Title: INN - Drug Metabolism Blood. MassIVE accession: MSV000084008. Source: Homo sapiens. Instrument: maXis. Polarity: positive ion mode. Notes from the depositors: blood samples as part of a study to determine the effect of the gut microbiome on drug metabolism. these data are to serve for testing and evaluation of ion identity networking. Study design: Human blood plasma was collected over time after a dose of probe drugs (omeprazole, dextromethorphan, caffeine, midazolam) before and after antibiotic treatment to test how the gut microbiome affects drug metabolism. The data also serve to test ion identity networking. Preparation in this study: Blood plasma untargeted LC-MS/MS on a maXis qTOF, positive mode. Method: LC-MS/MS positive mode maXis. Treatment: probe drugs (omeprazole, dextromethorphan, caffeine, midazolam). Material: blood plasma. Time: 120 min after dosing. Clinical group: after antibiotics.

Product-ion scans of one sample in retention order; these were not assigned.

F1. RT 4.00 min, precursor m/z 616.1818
#m/z	RelativeIntensity
80.947	50.0
147.108	58.6
177.033	53.4
211.029	86.2
229.920	65.5
246.913	69.0
274.095	63.8
274.925	51.7
331.937	51.7
347.962	58.6
353.957	62.1
457.981	100.0
477.993	74.1
507.475	70.7
540.006	86.2
545.164	56.9
557.185	62.1
614.153	55.1

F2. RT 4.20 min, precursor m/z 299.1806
#m/z	RelativeIntensity
96.017	9.7
121.105	11.5
134.108	6.6
199.149	7.2
202.959	6.9
245.217	4.1
256.976	4.6
299.181	100.0

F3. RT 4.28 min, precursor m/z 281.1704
#m/z	RelativeIntensity
197.086	7.0
216.952	6.7
223.131	18.8
224.137	5.0
237.874	6.0
239.042	7.9
265.143	21.9
281.172	100.0

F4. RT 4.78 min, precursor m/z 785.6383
#m/z	RelativeIntensity
80.951	8.0
184.074	100.0
280.790	7.1
295.201	5.8
308.223	7.1
314.083	5.8
345.977	6.9
451.910	6.2
623.420	7.3
646.584	6.4
685.876	5.5
703.914	6.7
718.238	5.6
722.807	6.0
728.192	6.7
745.301	8.0
768.656	6.0
785.649	26.6

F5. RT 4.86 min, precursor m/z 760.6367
#m/z	RelativeIntensity
173.017	4.8
184.071	100.0
185.077	10.8
205.093	5.5
257.066	5.0
299.129	4.3
318.231	6.6
318.775	5.0
327.997	5.6
328.775	4.5
393.187	4.5
430.134	4.3
485.037	4.2
511.153	4.6
539.647	4.5
603.641	4.6
728.416	5.0
760.637	6.9

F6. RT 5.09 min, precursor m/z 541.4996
#m/z	RelativeIntensity
161.978	9.9
220.940	9.1
229.041	8.6
246.238	9.1
311.287	7.9
333.959	7.9
334.319	7.9
374.307	8.1
391.289	10.1
415.295	7.9
427.291	12.3
500.200	8.4
522.356	13.5
522.432	9.1
523.487	11.8
539.281	8.1
539.385	10.3
541.503	100.0

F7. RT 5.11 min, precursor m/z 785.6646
#m/z	RelativeIntensity
124.999	2.0
184.017	2.1
184.071	100.0
185.073	12.9
374.311	2.1
558.560	2.6
588.949	2.4
694.071	2.7
785.653	8.8

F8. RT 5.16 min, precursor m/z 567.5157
#m/z	RelativeIntensity
143.069	10.9
170.993	10.6
189.015	11.8
239.061	10.3
251.158	10.9
257.117	10.9
263.244	11.8
282.284	25.9
300.964	10.6
309.325	16.7
310.310	19.5
329.203	10.9
500.161	10.3
531.291	12.1
531.444	12.1
543.329	10.9
565.569	12.6
567.516	100.0

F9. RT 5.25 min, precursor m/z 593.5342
#m/z	RelativeIntensity
111.046	6.7
249.102	5.7
275.157	6.2
277.210	7.5
291.252	6.7
321.207	6.2
324.245	11.4
361.235	6.5
362.123	6.2
451.800	7.5
457.869	6.0
539.326	5.7
575.531	32.0
576.519	18.7
577.518	6.8
590.651	7.6
591.398	18.2
593.531	100.0

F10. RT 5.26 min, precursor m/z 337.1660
#m/z	RelativeIntensity
153.020	15.2
170.994	28.2
172.989	17.2
184.988	15.8
185.008	20.5
185.026	12.2
189.003	13.9
195.069	16.3
199.023	18.3
203.020	25.2
209.004	14.4
223.097	13.0
225.039	46.0
227.034	20.5
239.055	18.3
240.057	14.7
281.109	12.2
337.162	100.0

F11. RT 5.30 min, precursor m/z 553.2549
#m/z	RelativeIntensity
80.946	5.6
123.038	3.5
353.262	6.0
514.308	4.8
516.408	3.6
517.226	3.8
517.399	5.2
529.314	5.6
532.447	4.8
535.396	3.6
537.424	4.6
550.423	5.2
550.631	75.1
551.268	3.8
551.356	5.7
551.389	5.9
551.632	30.8
553.259	100.0

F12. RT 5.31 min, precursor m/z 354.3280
#m/z	RelativeIntensity
75.021	10.7
77.006	23.1
117.072	21.6
119.084	10.2
129.072	15.4
139.112	11.2
147.081	38.5
175.148	11.7
231.214	14.9
260.793	11.2
295.272	10.7
313.292	30.6
331.248	9.9
331.301	100.0
332.310	41.8
333.298	18.9
336.320	16.9
349.308	19.9

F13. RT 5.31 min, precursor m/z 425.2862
#m/z	RelativeIntensity
111.082	9.2
141.129	5.3
184.881	5.3
196.991	4.7
202.134	6.8
207.167	4.4
209.041	4.1
217.116	5.1
222.159	4.2
235.040	5.8
242.842	6.1
314.299	5.8
341.199	4.9
370.271	7.5
387.331	8.0
388.323	5.6
423.343	4.4
425.288	100.0

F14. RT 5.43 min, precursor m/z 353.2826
#m/z	RelativeIntensity
75.025	8.6
95.016	5.6
97.101	5.2
123.122	6.8
127.091	6.3
129.071	5.2
169.025	9.0
173.011	5.1
185.012	5.1
229.073	5.1
267.088	5.9
285.255	6.0
295.286	5.2
313.292	14.3
315.288	6.5
330.291	5.1
331.305	19.8
353.281	100.0

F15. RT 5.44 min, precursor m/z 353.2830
#m/z	RelativeIntensity
99.062	19.4
101.042	24.2
113.081	21.8
120.996	21.8
131.086	35.1
147.085	23.6
158.990	21.2
175.004	24.8
184.077	20.0
199.000	26.7
309.141	20.0
313.286	73.3
322.250	25.4
331.181	39.4
331.300	100.0
336.308	24.8
349.311	51.5
351.179	37.6

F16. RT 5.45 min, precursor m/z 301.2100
#m/z	RelativeIntensity
81.072	5.3
101.094	3.1
110.105	3.1
123.117	4.6
147.094	3.5
182.160	4.3
193.157	3.1
202.189	3.4
215.865	3.4
243.051	3.9
258.251	22.6
259.241	2.2
275.252	3.0
276.265	3.1
276.881	2.4
283.285	2.3
299.305	2.5
301.210	100.0

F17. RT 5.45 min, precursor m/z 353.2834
#m/z	RelativeIntensity
97.063	14.2
124.115	11.3
127.095	16.5
129.068	9.9
135.071	10.1
147.087	16.2
153.161	14.5
215.176	10.4
279.121	9.6
295.280	20.9
313.289	27.8
331.176	17.1
331.236	10.4
331.304	100.0
332.310	23.2
349.306	26.1
350.318	10.1
351.291	10.4

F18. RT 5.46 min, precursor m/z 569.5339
#m/z	RelativeIntensity
203.184	5.6
283.281	10.3
284.289	5.6
298.290	6.4
310.313	5.9
311.309	9.3
375.356	5.0
405.364	7.1
407.322	10.4
440.282	6.8
532.432	7.4
549.453	12.8
552.531	5.1
566.442	8.5
566.569	9.5
567.342	8.5
567.406	13.3
569.532	100.0

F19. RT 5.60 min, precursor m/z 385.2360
#m/z	RelativeIntensity
80.949	9.0
118.084	7.2
123.044	6.1
135.114	7.4
184.072	7.8
192.182	5.7
262.261	5.7
273.025	6.1
319.125	5.7
338.341	20.4
341.296	5.1
369.278	5.1
383.252	6.8
383.307	13.9
385.230	100.0

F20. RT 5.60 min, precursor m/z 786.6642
#m/z	RelativeIntensity
184.072	100.0
185.076	6.9
786.662	7.9

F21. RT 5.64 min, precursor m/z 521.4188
#m/z	RelativeIntensity
115.039	13.0
119.083	11.9
153.090	11.2
225.185	17.4
233.230	11.4
237.185	12.5
268.133	12.1
391.359	19.3
405.374	14.7
406.378	12.7
467.400	18.5
485.403	15.8
503.412	100.0
504.402	14.7
505.426	45.1
519.340	26.8
519.419	22.0
521.420	11.6

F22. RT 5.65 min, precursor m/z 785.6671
#m/z	RelativeIntensity
184.072	100.0
185.077	9.1
782.570	2.5
782.605	2.0
785.657	14.5

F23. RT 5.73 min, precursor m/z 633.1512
#m/z	RelativeIntensity
124.084	3.7
133.102	3.2
170.997	4.3
223.060	6.4
225.053	5.8
299.107	3.6
355.179	3.9
356.073	7.3
357.063	6.8
358.064	4.4
371.097	4.3
373.095	7.7
381.293	3.3
577.415	3.3
595.447	3.6
631.411	4.0
631.475	8.2
633.148	100.0

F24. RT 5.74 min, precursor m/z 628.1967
#m/z	RelativeIntensity
223.065	30.2
225.037	10.3
225.063	10.5
281.048	10.5
285.007	11.3
298.089	11.8
299.061	19.2
331.100	21.3
341.018	14.6
355.070	70.8
356.063	11.2
357.072	19.0
359.029	16.0
371.100	100.0
372.106	29.7
373.095	23.5
429.096	20.2
445.122	35.0

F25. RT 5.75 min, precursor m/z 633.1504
#m/z	RelativeIntensity
161.017	6.4
223.063	14.6
224.068	6.2
299.085	7.6
331.109	6.6
332.101	8.1
335.213	7.1
343.102	8.1
355.065	16.8
356.065	15.5
372.101	13.3
373.098	12.3
389.373	8.3
431.091	11.5
440.979	6.7
483.341	6.4
631.448	19.2
633.151	100.0

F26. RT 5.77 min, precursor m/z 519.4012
#m/z	RelativeIntensity
151.112	2.9
161.129	4.1
237.146	21.2
238.160	3.2
239.161	95.5
240.164	12.1
247.163	6.2
275.203	2.5
293.208	9.3
301.210	3.4
303.227	19.5
321.235	7.1
375.286	2.6
377.268	3.4
378.267	2.9
503.401	2.9
517.389	40.1
519.399	100.0

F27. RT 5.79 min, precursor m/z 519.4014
#m/z	RelativeIntensity
237.143	2.5
239.161	100.0
240.164	16.5
247.162	2.5
293.208	3.5
303.229	20.7
304.235	2.4
321.234	4.0
377.262	5.2
517.381	9.3
519.402	66.6

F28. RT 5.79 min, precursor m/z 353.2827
#m/z	RelativeIntensity
117.073	46.1
211.052	36.3
230.142	58.8
251.161	25.5
264.159	30.4
281.246	24.5
283.133	29.4
310.176	17.6
310.310	28.4
315.289	28.4
331.301	100.0
332.300	65.7
349.294	27.4
350.170	22.6
351.040	24.5
351.167	20.6
351.210	56.9
351.324	22.6

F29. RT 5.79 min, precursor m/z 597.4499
#m/z	RelativeIntensity
97.102	4.5
169.120	4.3
263.237	10.8
277.213	5.6
279.228	9.6
293.246	10.3
297.240	6.8
391.359	14.8
405.367	9.0
421.368	5.2
435.346	6.6
559.477	21.4
560.472	6.1
577.483	33.9
578.492	10.2
594.481	12.2
595.432	46.3
597.448	100.0

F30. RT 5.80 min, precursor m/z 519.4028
#m/z	RelativeIntensity
237.144	2.9
239.161	82.5
240.162	14.2
257.171	2.3
295.226	2.7
303.228	22.7
304.232	2.7
321.235	2.4
377.269	1.8
485.397	2.7
503.416	2.3
517.387	7.1
519.403	100.0

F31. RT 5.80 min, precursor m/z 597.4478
#m/z	RelativeIntensity
203.126	12.6
277.214	13.5
279.233	15.5
375.362	9.8
391.355	27.0
392.371	9.6
403.360	10.2
405.374	25.2
435.345	41.7
436.350	10.6
559.475	59.0
560.471	13.2
561.482	15.0
577.480	57.3
578.484	22.2
594.484	16.7
595.432	79.1
597.446	100.0

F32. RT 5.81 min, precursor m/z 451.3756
#m/z	RelativeIntensity
196.079	13.8
237.174	6.6
244.846	10.0
245.221	6.9
288.233	5.6
293.241	5.0
303.836	8.1
318.777	8.5
341.237	11.9
406.394	7.8
415.360	5.0
435.373	11.3
449.200	7.5
449.245	10.0
449.290	11.6
449.369	21.9
449.413	15.7
451.374	100.0

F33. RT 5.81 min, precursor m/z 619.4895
#m/z	RelativeIntensity
337.235	10.9
338.235	2.3
339.251	9.5
616.465	2.7
617.476	100.0
619.489	15.5

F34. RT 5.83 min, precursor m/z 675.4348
#m/z	RelativeIntensity
195.061	6.9
239.159	7.1
308.798	7.3
357.126	8.9
361.235	8.6
395.275	7.1
435.349	7.1
451.384	9.8
519.073	10.2
551.220	8.0
614.444	8.9
621.459	8.4
639.459	100.0
640.466	24.4
641.480	17.1
643.485	10.4
673.354	7.1
675.429	9.1

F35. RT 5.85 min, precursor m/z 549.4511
#m/z	RelativeIntensity
125.065	49.5
138.098	41.4
183.112	39.4
251.201	35.4
279.230	52.5
298.354	67.7
307.235	38.4
336.222	42.4
381.313	36.4
483.333	45.5
513.438	49.5
525.165	35.4
531.440	66.7
533.460	38.4
546.368	48.5
546.421	37.4
547.393	58.6
547.433	100.0

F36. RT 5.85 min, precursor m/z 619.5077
#m/z	RelativeIntensity
227.932	2.3
337.232	20.7
338.241	5.9
339.249	23.0
340.243	3.3
393.970	2.4
413.974	2.9
477.980	2.9
540.004	14.9
561.356	2.3
616.469	2.9
617.339	2.1
617.400	3.1
617.474	100.0

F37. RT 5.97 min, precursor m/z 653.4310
#m/z	RelativeIntensity
229.030	10.5
255.062	8.2
274.718	6.5
281.243	13.5
299.081	8.4
300.113	8.7
371.170	20.4
373.192	38.1
374.175	8.9
375.186	14.4
391.196	100.0
392.198	28.9
393.197	45.8
394.197	10.7
493.272	6.7
619.435	11.5
621.459	9.5
653.425	27.2

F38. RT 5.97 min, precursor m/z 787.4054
#m/z	RelativeIntensity
184.072	100.0
185.076	7.3
339.246	2.4
605.559	2.2
617.472	4.1
618.487	2.9
619.492	21.3
620.494	9.4
621.495	2.1
785.647	13.6

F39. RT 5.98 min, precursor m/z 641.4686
#m/z	RelativeIntensity
213.066	7.1
232.134	8.9
263.234	7.9
285.037	9.1
292.827	6.9
326.225	11.6
359.215	13.8
361.230	100.0
362.238	30.5
363.235	11.3
435.285	11.1
585.463	12.3
599.226	7.6
601.914	7.9
603.466	7.9
639.372	14.8
639.452	31.5
639.836	8.4

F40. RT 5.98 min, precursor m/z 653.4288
#m/z	RelativeIntensity
201.042	9.0
281.247	8.1
301.093	7.9
371.170	14.4
373.193	20.8
374.195	14.7
375.174	16.1
389.180	10.7
390.212	6.8
391.195	100.0
391.891	6.2
392.203	15.5
393.191	35.7
394.198	10.4
395.189	6.5
621.444	25.3
651.418	10.1
653.429	40.2

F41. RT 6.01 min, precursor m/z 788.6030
#m/z	RelativeIntensity
184.072	100.0
185.076	7.5
619.493	18.7
620.494	3.2
621.496	2.5
785.648	12.7
786.608	7.1
788.613	11.2

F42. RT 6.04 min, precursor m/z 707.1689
#m/z	RelativeIntensity
163.034	2.9
167.055	5.3
172.067	3.0
208.026	3.2
223.062	5.4
229.002	5.3
266.991	5.2
356.066	4.3
357.064	6.0
371.100	8.0
373.098	7.3
395.134	3.7
432.091	6.1
445.112	2.9
507.114	3.0
641.426	3.2
665.459	4.5
707.169	100.0

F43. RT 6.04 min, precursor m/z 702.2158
#m/z	RelativeIntensity
223.061	42.3
224.060	14.3
281.050	23.9
297.088	13.7
299.065	23.7
341.018	13.5
355.065	35.7
357.068	22.4
359.030	28.0
371.101	100.0
372.103	25.1
373.095	15.8
429.085	28.8
445.122	22.8
446.115	22.0
447.123	16.0
663.451	42.5
664.440	17.6

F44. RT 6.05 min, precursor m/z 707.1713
#m/z	RelativeIntensity
184.076	1.9
223.063	1.6
251.969	2.2
283.055	1.5
289.082	1.6
356.071	2.1
357.071	2.0
371.110	1.5
373.096	2.7
430.095	3.2
431.114	1.6
432.090	4.2
447.109	2.2
447.143	1.8
448.117	1.6
641.479	1.9
643.431	1.5
707.170	100.0

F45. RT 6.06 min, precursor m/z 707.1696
#m/z	RelativeIntensity
223.058	2.7
225.059	3.7
298.082	2.4
341.012	2.3
356.060	3.4
357.072	2.3
368.990	2.4
371.101	3.4
373.104	6.0
374.099	3.7
381.296	2.9
429.092	3.2
431.086	4.3
446.100	2.2
483.746	2.2
703.480	4.3
704.464	3.2
707.169	100.0

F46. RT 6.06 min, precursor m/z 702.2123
#m/z	RelativeIntensity
223.060	30.8
281.053	23.3
285.005	23.3
297.081	33.3
299.062	25.8
355.068	100.0
356.066	27.9
357.067	27.5
371.095	88.3
372.095	26.2
373.096	26.2
429.091	27.9
445.121	27.9
446.124	33.7
645.440	20.8
663.448	86.7
664.466	29.6
698.429	20.0

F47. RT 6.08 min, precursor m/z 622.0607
#m/z	RelativeIntensity
231.165	2.5
267.940	3.5
331.950	6.1
339.248	21.2
340.253	3.5
341.256	4.2
344.230	2.9
352.022	2.9
353.956	3.1
393.970	8.9
455.986	2.8
478.988	2.6
540.007	19.4
541.008	4.3
619.392	3.9
619.490	100.0
620.407	2.9
620.500	58.6

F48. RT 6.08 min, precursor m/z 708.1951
#m/z	RelativeIntensity
90.976	75.6
114.063	87.8
125.097	97.5
189.157	68.3
191.013	82.9
295.105	68.3
300.059	97.5
314.183	68.3
370.895	68.3
372.106	85.4
398.196	95.1
543.395	70.7
551.314	75.6
643.447	100.0
650.965	75.6
664.305	95.1
669.268	75.6
688.434	100.0

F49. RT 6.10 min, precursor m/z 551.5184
#m/z	RelativeIntensity
149.020	34.9
217.193	44.7
236.142	34.0
293.196	33.0
299.307	77.7
299.347	45.6
314.292	33.0
345.342	34.0
373.311	34.0
384.975	43.7
413.270	34.0
487.442	37.9
490.470	40.8
527.073	34.9
531.437	43.7
533.460	100.0
536.534	39.8
548.360	54.4

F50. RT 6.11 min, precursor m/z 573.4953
#m/z	RelativeIntensity
83.047	12.8
90.978	12.8
123.118	12.0
125.086	10.7
216.923	15.8
255.087	11.2
293.256	18.0
295.229	18.0
314.000	15.3
419.388	12.8
455.350	17.2
461.340	12.6
531.870	11.7
541.458	19.9
557.461	21.9
559.476	39.9
570.418	10.4
573.492	100.0

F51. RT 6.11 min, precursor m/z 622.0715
#m/z	RelativeIntensity
245.936	5.6
270.747	5.4
289.943	10.0
311.947	11.6
329.954	7.1
331.943	4.7
337.238	5.4
339.249	44.0
340.253	6.5
341.202	4.7
352.935	5.6
393.968	9.5
413.979	7.6
540.003	23.8
541.011	5.9
558.020	8.9
619.493	100.0
620.496	42.2

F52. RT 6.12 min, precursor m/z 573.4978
#m/z	RelativeIntensity
90.975	10.8
157.087	8.2
190.882	10.5
195.116	10.3
251.133	10.8
279.113	8.2
299.255	15.2
333.207	8.0
371.168	8.5
403.369	12.9
409.755	8.7
421.286	9.3
449.358	15.4
488.668	17.2
559.474	14.9
560.490	11.6
571.386	14.6
573.496	100.0

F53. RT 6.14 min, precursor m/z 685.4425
#m/z	RelativeIntensity
80.949	15.9
90.976	20.1
311.227	10.0
318.799	11.7
382.307	9.7
441.369	9.7
478.900	10.7
503.407	10.0
524.277	9.4
559.251	13.6
559.531	26.5
573.413	10.4
591.323	10.4
639.017	10.7
645.450	12.0
646.398	11.3
683.414	14.9
685.440	100.0

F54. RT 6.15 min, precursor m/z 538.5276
#m/z	RelativeIntensity
280.687	2.2
281.293	33.1
282.205	2.3
282.279	100.0
283.281	18.5
299.272	5.0
299.304	34.3
300.303	8.0
426.793	2.1
483.341	2.1

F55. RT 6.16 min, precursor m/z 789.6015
#m/z	RelativeIntensity
184.073	100.0
185.074	7.9
186.076	3.0
268.250	3.0
415.095	2.3
422.721	2.2
605.544	3.4
619.497	7.0
620.501	2.4
648.464	2.2
673.291	2.7
785.646	5.2
786.540	3.8
786.602	13.5
786.663	8.5
787.030	3.1
787.612	7.2
789.610	13.3

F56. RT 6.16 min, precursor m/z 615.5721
#m/z	RelativeIntensity
206.860	10.5
277.204	11.1
280.203	10.5
280.800	11.1
285.816	10.2
299.137	11.1
299.278	10.2
337.237	14.2
339.247	29.4
480.684	9.9
559.462	15.5
559.510	35.3
560.515	15.5
573.013	14.6
578.482	10.2
613.438	11.5
613.550	11.8
615.579	100.0

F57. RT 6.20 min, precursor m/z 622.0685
#m/z	RelativeIntensity
80.948	7.8
125.999	8.1
204.985	8.4
229.919	9.2
269.934	10.3
339.247	17.1
340.249	12.8
343.224	11.1
393.970	25.2
415.974	7.1
449.416	8.1
457.974	7.9
475.993	10.6
477.992	18.2
540.012	26.1
558.012	21.9
619.492	100.0
620.496	54.5

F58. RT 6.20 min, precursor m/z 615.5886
#m/z	RelativeIntensity
179.910	23.8
206.891	17.3
245.225	22.7
253.099	32.4
253.253	19.5
281.807	22.2
319.217	23.2
335.155	22.2
337.154	23.8
339.165	24.9
339.250	63.8
394.253	18.4
458.243	18.4
559.526	24.3
612.496	17.8
613.339	42.2
613.435	34.1
615.581	100.0

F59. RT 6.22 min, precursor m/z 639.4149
#m/z	RelativeIntensity
143.069	10.2
170.994	8.2
187.988	9.3
191.000	9.6
239.103	9.9
324.202	21.3
337.165	9.9
339.181	9.3
361.233	12.2
515.356	11.4
564.680	9.6
565.885	8.5
591.558	9.3
594.768	8.5
603.434	100.0
604.437	37.3
637.407	12.2
637.523	13.7

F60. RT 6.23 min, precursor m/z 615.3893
#m/z	RelativeIntensity
145.907	34.0
167.106	35.9
198.865	55.4
199.090	51.5
211.030	34.0
260.830	43.7
285.120	37.9
301.207	41.8
309.111	36.9
337.168	61.2
338.167	100.0
339.249	36.9
470.252	37.9
559.507	54.4
585.546	39.8
612.423	35.0
613.390	37.9
615.386	38.8

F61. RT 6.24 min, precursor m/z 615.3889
#m/z	RelativeIntensity
111.040	71.7
136.990	55.0
137.134	66.7
171.907	76.6
172.992	88.3
198.995	58.3
201.991	58.3
203.986	61.7
251.240	78.3
256.816	55.0
279.234	68.3
337.162	100.0
337.231	76.6
339.153	55.0
447.382	56.6
448.373	55.0
577.449	71.7
613.585	60.0

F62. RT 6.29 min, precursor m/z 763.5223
#m/z	RelativeIntensity
101.070	93.1
102.070	10.0
184.071	100.0
250.176	10.8
319.225	9.1
370.017	10.0
387.880	9.1
563.445	10.8
594.724	12.2
599.467	13.3
600.290	14.1
633.599	8.6
643.425	10.0
674.359	11.9
678.185	13.3
760.600	16.9
761.590	11.9
763.529	9.4

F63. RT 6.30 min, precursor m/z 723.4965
#m/z	RelativeIntensity
439.198	2.2
495.262	3.0
551.325	5.1
607.387	4.1
608.387	2.7
663.451	13.9
664.459	4.6
685.435	100.0
686.441	29.7
687.466	2.5

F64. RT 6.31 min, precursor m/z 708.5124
#m/z	RelativeIntensity
223.078	13.6
318.005	15.4
335.153	12.4
439.192	27.8
495.260	23.6
510.863	13.3
551.318	31.7
553.346	11.5
581.450	13.9
607.384	22.1
608.388	52.9
647.448	12.7
663.455	100.0
664.442	19.9
664.508	15.4
684.440	12.7
706.326	11.8
708.509	84.6

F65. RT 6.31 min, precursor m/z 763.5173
#m/z	RelativeIntensity
81.072	5.2
101.070	100.0
174.025	4.7
175.015	5.4
184.030	5.1
184.072	79.2
208.174	5.2
257.243	4.7
321.382	7.0
402.775	5.7
449.844	5.4
460.690	7.4
478.040	5.7
645.445	7.7
675.357	6.1
717.987	6.2
760.596	8.5
761.737	5.4

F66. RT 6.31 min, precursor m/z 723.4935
#m/z	RelativeIntensity
184.074	2.8
324.204	2.3
495.262	2.8
496.267	2.5
551.327	3.6
552.328	3.0
559.266	2.1
603.435	2.7
607.385	6.5
608.396	4.6
663.444	16.6
664.459	8.5
665.465	2.3
685.436	100.0
686.369	2.4
686.437	44.2
687.442	5.6
703.440	2.6

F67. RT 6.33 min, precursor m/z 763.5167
#m/z	RelativeIntensity
100.108	14.1
101.070	100.0
158.073	6.7
184.072	72.1
236.035	6.1
372.734	6.7
415.227	6.8
420.877	6.3
460.718	7.0
481.359	6.8
603.459	6.5
625.421	7.2
704.432	7.4
757.020	6.5
759.635	7.0
760.578	10.2
761.581	12.9
761.626	8.1

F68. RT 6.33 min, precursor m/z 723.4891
#m/z	RelativeIntensity
383.136	2.2
495.266	5.0
551.323	4.7
607.394	5.9
608.392	4.6
663.452	14.9
664.463	9.9
685.437	100.0
686.439	30.7
687.452	4.7

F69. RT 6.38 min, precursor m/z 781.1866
#m/z	RelativeIntensity
115.086	12.7
184.072	38.9
281.041	8.2
291.216	9.3
297.077	11.4
342.212	8.9
355.084	10.2
358.072	9.1
372.110	8.6
373.095	11.6
408.943	9.1
429.089	13.0
528.648	13.0
576.555	10.2
693.245	10.0
714.841	8.6
779.358	11.8
781.181	100.0

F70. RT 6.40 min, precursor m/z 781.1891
#m/z	RelativeIntensity
124.084	4.2
184.072	21.9
299.066	8.4
300.059	3.8
355.068	7.3
356.077	3.7
357.067	3.6
358.052	3.6
371.085	7.0
372.101	12.0
373.095	10.7
430.095	4.4
431.079	5.5
431.108	3.6
432.090	3.6
446.123	6.0
447.115	4.4
781.187	100.0

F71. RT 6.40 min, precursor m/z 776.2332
#m/z	RelativeIntensity
223.061	14.6
281.053	19.9
297.077	13.9
299.062	33.8
341.017	58.5
355.071	81.3
356.068	41.0
357.068	20.6
360.021	16.8
361.031	14.6
371.103	100.0
372.102	26.1
373.096	24.5
429.082	29.2
445.120	34.5
446.120	18.2
448.123	14.4
772.605	13.0

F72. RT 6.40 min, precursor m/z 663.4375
#m/z	RelativeIntensity
327.075	10.3
383.160	10.5
384.141	11.2
439.201	37.8
440.206	13.6
495.265	72.5
496.266	29.7
497.276	21.5
550.176	11.2
551.324	100.0
552.332	36.9
595.484	11.0
607.394	79.8
608.406	30.8
623.465	17.6
624.462	27.5
625.424	17.6
626.421	22.0

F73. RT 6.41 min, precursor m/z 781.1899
#m/z	RelativeIntensity
184.072	19.1
223.062	2.7
283.042	3.3
284.055	3.0
299.064	5.2
355.063	7.2
357.068	9.0
371.097	8.2
372.102	7.7
373.102	4.3
429.094	7.0
431.094	3.6
446.128	2.9
447.107	5.2
448.126	3.3
490.153	3.0
511.870	2.7
781.190	100.0

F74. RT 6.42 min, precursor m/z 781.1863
#m/z	RelativeIntensity
105.956	5.2
124.086	7.8
184.071	49.3
247.044	5.5
299.053	12.2
355.064	6.3
356.062	9.3
371.102	12.3
372.108	6.8
373.099	7.8
374.075	5.6
429.056	7.1
431.081	5.6
448.125	8.6
599.503	6.0
661.808	5.3
724.557	5.1
781.188	100.0
